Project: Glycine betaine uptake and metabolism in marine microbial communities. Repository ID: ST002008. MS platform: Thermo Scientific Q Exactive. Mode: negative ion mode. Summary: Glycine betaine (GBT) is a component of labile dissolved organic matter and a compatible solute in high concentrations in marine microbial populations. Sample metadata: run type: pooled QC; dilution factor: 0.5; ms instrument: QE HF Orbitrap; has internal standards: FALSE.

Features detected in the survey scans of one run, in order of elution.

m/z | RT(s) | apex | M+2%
262.9017 | 1030 | 1.3e5 | -
222.9299 | 1030 | 1.2e5 | -
117.0184 | 1030 | 1.0e5 | -
256.9111 | 1030 | 9.3e4 | -
65.9972 | 1031 | 1.7e5 | -
230.9671 | 1031 | 1.4e5 | -
227.9885 | 1034 | 1.7e5 | -
232.9241 | 1034 | 1.1e5 | -
107.0240 | 1035 | 4.0e5 | -
110.0348 | 1035 | 2.6e5 | -
90.0086 | 1035 | 2.3e5 | -
121.0397 | 1035 | 2.2e5 | -
177.0774 | 1035 | 1.7e5 | -
172.0623 | 1035 | 1.5e5 | -
111.0189 | 1035 | 1.3e5 | -
173.0823 | 1035 | 9.5e4 | -
210.0591 | 1035 | 2.0e5 | -
63.9994 | 1035 | 1.8e5 | -
61.0168 | 1036 | 3.7e5 | -
61.0055 | 1037 | 2.1e5 | -
125.0346 | 1037 | 2.1e5 | -
203.9284 | 1037 | 1.5e5 | -
137.0348 | 1037 | 1.4e5 | -
60.9813 | 1038 | 4.2e5 | -
165.0187 | 1038 | 1.9e5 | -
101.0233 | 1038 | 1.4e5 | -
206.9521 | 1039 | 3.3e5 | -
84.0079 | 1039 | 1.6e5 | -
61.0270 | 1040 | 3.0e5 | -
192.9719 | 1040 | 1.4e5 | -
339.9046 | 1040 | 1.0e5 | -
88.0028 | 1041 | 1.4e5 | -
80.0105 | 1043 | 1.6e5 | -
150.9587 | 1043 | 1.3e5 | -
171.0668 | 1045 | 5.1e5 | -
162.0666 | 1045 | 3.1e5 | -
187.0621 | 1045 | 1.9e5 | -
216.0888 | 1045 | 1.7e5 | -
161.0460 | 1045 | 1.6e5 | -
222.9298 | 1045 | 1.4e5 | -
146.0350 | 1045 | 1.3e5 | -
222.9145 | 1045 | 1.1e5 | -
256.9109 | 1047 | 1.5e5 | -
173.0462 | 1047 | 1.1e5 | -
214.0804 | 1049 | 1.5e5 | -
138.0188 | 1049 | 1.1e5 | -
191.9752 | 1049 | 9.7e4 | -
286.8886 | 1050 | 1.3e5 | -
137.9396 | 1050 | 1.2e5 | -
184.9374 | 1050 | 1.2e5 | -
265.9102 | 1050 | 1.2e5 | -
61.0270 | 1051 | 3.3e5 | -
108.0192 | 1051 | 2.8e5 | -
99.0188 | 1051 | 1.8e5 | -
61.0096 | 1051 | 1.8e5 | -
94.0287 | 1051 | 1.1e5 | -
138.0663 | 1053 | 1.4e5 | -
122.0349 | 1054 | 4.9e5 | -
111.0553 | 1054 | 2.2e5 | -
177.0774 | 1054 | 2.1e5 | -
157.0115 | 1054 | 1.2e5 | -
61.0170 | 1055 | 3.1e5 | -
227.9923 | 1055 | 2.2e5 | -
245.9139 | 1055 | 1.9e5 | -
191.9752 | 1056 | 1.4e5 | -
143.9148 | 1056 | 9.7e4 | -
141.0006 | 1057 | 1.0e5 | -
174.9405 | 1057 | 1.0e5 | -
274.9095 | 1058 | 1.4e5 | -
108.0555 | 1058 | 1.1e5 | -
165.0186 | 1058 | 9.9e4 | -
161.0826 | 1059 | 7.2e4 | -
61.0174 | 1060 | 1.7e5 | -
120.0557 | 1062 | 3.9e5 | -
163.0617 | 1062 | 3.7e5 | -
149.0460 | 1062 | 1.9e5 | -
198.0781 | 1062 | 1.8e5 | -
146.0715 | 1062 | 1.6e5 | -
133.0397 | 1062 | 1.6e5 | -
172.0622 | 1062 | 1.4e5 | -
137.9396 | 1062 | 1.2e5 | -
112.9981 | 1062 | 1.1e5 | -
118.0400 | 1063 | 4.4e5 | -
105.0447 | 1063 | 4.4e5 | -
144.0559 | 1063 | 1.5e5 | -
236.9149 | 1063 | 1.1e5 | -
198.9557 | 1063 | 8.9e4 | -
203.9285 | 1064 | 1.5e5 | -
275.9091 | 1065 | 8.9e4 | -
135.9442 | 1068 | 3.1e5 | -
227.9915 | 1068 | 2.1e5 | -
61.9913 | 1069 | 1.4e5 | -
157.0116 | 1070 | 1.2e5 | -
222.9297 | 1072 | 1.6e5 | -
98.9657 | 1072 | 1.1e5 | -
244.9038 | 1072 | 9.9e4 | -
322.9188 | 1072 | 9.1e4 | -
117.0183 | 1073 | 1.1e5 | -
133.0398 | 1073 | 1.0e5 | -
214.0802 | 1074 | 1.3e5 | -
108.0192 | 1075 | 3.2e5 | -
96.0080 | 1075 | 1.5e5 | -
111.0189 | 1075 | 1.4e5 | -
152.0457 | 1075 | 1.2e5 | -
96.0556 | 1075 | 8.9e4 | -
173.0462 | 1076 | 1.5e5 | -
116.9334 | 1076 | 6.9e4 | -
148.9610 | 1077 | 5.3e5 | -
295.8875 | 1077 | 9.8e4 | -
61.0169 | 1078 | 3.3e5 | -
165.0187 | 1078 | 1.4e5 | -
203.9285 | 1078 | 1.3e5 | -
92.0494 | 1079 | 1.9e5 | -
198.9556 | 1079 | 1.6e5 | -
232.9240 | 1079 | 1.5e5 | -
338.8961 | 1079 | 1.0e5 | -
61.0061 | 1079 | 1.8e5 | -
171.1384 | 1079 | 1.4e5 | -
222.9147 | 1080 | 1.7e5 | -
112.9845 | 1080 | 1.3e5 | -
114.9352 | 1081 | 1.9e5 | -
214.9334 | 1081 | 1.5e5 | -
87.0188 | 1081 | 1.2e5 | -
80.0106 | 1082 | 1.2e5 | -
61.0033 | 1083 | 3.2e5 | -
117.0182 | 1083 | 1.5e5 | -
129.0911 | 1084 | 1.2e5 | -
174.9739 | 1085 | 1.1e5 | -
98.9656 | 1086 | 1.1e5 | -
138.0188 | 1087 | 1.2e5 | -
96.0080 | 1088 | 1.3e5 | -
61.0170 | 1089 | 3.0e5 | -
114.0186 | 1089 | 2.0e5 | -
125.0346 | 1089 | 1.9e5 | -
256.9113 | 1089 | 1.5e5 | -
61.0097 | 1090 | 1.5e5 | -
245.9139 | 1091 | 2.0e5 | -
149.0460 | 1092 | 1.3e5 | -
88.0028 | 1092 | 1.3e5 | -
146.0238 | 1092 | 9.3e4 | -
97.0396 | 1093 | 2.2e5 | -
111.0553 | 1093 | 2.0e5 | -
227.9872 | 1093 | 1.9e5 | -
246.9301 | 1093 | 1.7e5 | -
96.9687 | 1094 | 3.2e5 | -
146.0350 | 1094 | 1.5e5 | -
249.9703 | 1095 | 1.4e5 | -
80.0106 | 1095 | 1.4e5 | -
148.0507 | 1096 | 5.2e5 | -
162.0666 | 1096 | 2.2e5 | -
189.0776 | 1096 | 2.0e5 | -
256.8907 | 1096 | 1.1e5 | -
135.0554 | 1096 | 8.7e4 | -
118.0400 | 1097 | 4.3e5 | -
105.9348 | 1099 | 1.8e5 | -
174.9406 | 1100 | 1.2e5 | -
100.0393 | 1100 | 1.0e5 | -
61.0275 | 1101 | 1.9e5 | -
198.9554 | 1101 | 1.2e5 | -
222.9147 | 1101 | 1.1e5 | -
116.9275 | 1102 | 4.4e5 | -
203.9285 | 1102 | 1.7e5 | -
61.0168 | 1104 | 3.4e5 | -
265.9104 | 1104 | 2.2e5 | -
90.0086 | 1104 | 1.9e5 | -
232.9240 | 1104 | 1.5e5 | -
87.0188 | 1104 | 1.2e5 | -
123.9010 | 1105 | 1.7e5 | -
253.9027 | 1108 | 1.9e5 | -
102.0550 | 1108 | 8.6e4 | -
192.9718 | 1109 | 1.3e5 | -
73.0283 | 1110 | 2.3e5 | -
61.0092 | 1110 | 1.4e5 | -
60.9669 | 1111 | 4.6e5 | -
61.0359 | 1111 | 3.8e5 | -
115.0390 | 1111 | 2.1e5 | -
105.0447 | 1113 | 5.2e5 | -
175.0619 | 1113 | 5.0e5 | -
150.0664 | 1113 | 4.9e5 | -
95.0239 | 1113 | 4.7e5 | -
107.0240 | 1113 | 4.5e5 | -
162.0666 | 1113 | 4.4e5 | -
108.0192 | 1113 | 3.7e5 | -
65.9972 | 1113 | 3.2e5 | -
138.0662 | 1113 | 3.1e5 | -
147.0668 | 1113 | 3.1e5 | -
149.0460 | 1113 | 3.0e5 | -
90.0086 | 1113 | 2.7e5 | -
189.0777 | 1113 | 2.7e5 | -
177.0775 | 1113 | 2.6e5 | -
99.0188 | 1113 | 2.4e5 | -
97.0396 | 1113 | 2.4e5 | -
137.0347 | 1113 | 2.3e5 | -
198.0779 | 1113 | 2.1e5 | -
187.0619 | 1113 | 1.8e5 | -
127.0502 | 1113 | 1.4e5 | -
172.0623 | 1113 | 1.3e5 | -
123.0190 | 1113 | 1.2e5 | -
101.0233 | 1114 | 1.5e5 | -
245.9141 | 1114 | 1.4e5 | -
